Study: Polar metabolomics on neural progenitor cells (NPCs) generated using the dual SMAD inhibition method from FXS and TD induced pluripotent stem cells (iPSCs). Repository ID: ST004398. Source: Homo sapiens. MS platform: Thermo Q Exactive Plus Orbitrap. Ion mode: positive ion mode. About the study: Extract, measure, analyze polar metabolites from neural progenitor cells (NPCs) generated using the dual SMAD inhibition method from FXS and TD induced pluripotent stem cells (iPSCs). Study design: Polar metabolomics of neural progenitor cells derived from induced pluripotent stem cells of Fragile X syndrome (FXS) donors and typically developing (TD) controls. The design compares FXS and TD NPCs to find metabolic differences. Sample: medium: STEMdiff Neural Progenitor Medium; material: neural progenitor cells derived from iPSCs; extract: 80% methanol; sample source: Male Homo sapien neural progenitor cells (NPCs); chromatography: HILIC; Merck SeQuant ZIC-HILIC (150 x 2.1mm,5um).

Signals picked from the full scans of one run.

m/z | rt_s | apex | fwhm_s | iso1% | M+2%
158.096 | 38 | 1.6e6 | 10 | - | -
74.097 | 46 | 5.3e6 | 12 | - | -
74.097 | 58 | 4.4e6 | 16 | - | -
97.076 | 68 | 2.7e6 | 91 | 5 | 2
98.072 | 68 | 1.5e6 | 104 | 5 | -
124.087 | 68 | 1.0e6 | 94 | 6 | -
110.072 | 68 | 8.6e5 | 101 | - | -
83.061 | 68 | 8.4e5 | 82 | - | -
144.982 | 85 | 2.9e6 | 9 | 4 | 46
237.196 | 88 | 7.9e5 | 52 | - | -
74.097 | 108 | 5.3e6 | 48 | - | -
339.289 | 110 | 3.5e6 | 9 | 23 | -
792.574 | 110 | 5.8e5 | 9 | 42 | 19
790.558 | 111 | 1.3e6 | 9 | 38 | -
788.544 | 111 | 1.3e6 | 7 | 45 | -
629.550 | 111 | 7.9e5 | 7 | 43 | 14
627.534 | 111 | 7.5e5 | 9 | 40 | -
603.535 | 111 | 6.8e5 | 7 | 46 | -
750.542 | 113 | 7.8e5 | 10 | 45 | -
490.425 | 113 | 5.9e5 | 9 | 34 | -
663.453 | 114 | 7.6e5 | 9 | 49 | -
768.553 | 114 | 6.8e5 | 13 | 50 | -
752.558 | 114 | 6.7e5 | 14 | 45 | -
744.553 | 115 | 2.6e6 | 27 | 43 | 20
716.522 | 115 | 8.1e5 | 17 | 50 | -
742.538 | 115 | 6.3e5 | 14 | 49 | -
784.584 | 117 | 5.7e6 | 17 | 47 | -
810.599 | 117 | 1.7e6 | 19 | 55 | -
782.568 | 117 | 1.2e6 | 23 | 52 | -
808.584 | 117 | 8.0e5 | 17 | 46 | -
758.569 | 118 | 1.9e7 | 18 | 46 | -
732.553 | 118 | 1.8e7 | 20 | 45 | -
393.286 | 118 | 5.6e6 | 11 | 23 | 3
730.538 | 118 | 4.0e6 | 16 | 41 | -
376.259 | 118 | 2.6e6 | 11 | 21 | -
295.190 | 118 | 2.1e6 | 9 | 17 | -
756.553 | 118 | 2.1e6 | 16 | 51 | -
812.615 | 118 | 1.8e6 | 21 | 53 | -
312.217 | 118 | 1.2e6 | 9 | 18 | -
84.285 | 118 | 9.7e5 | 17 | - | -
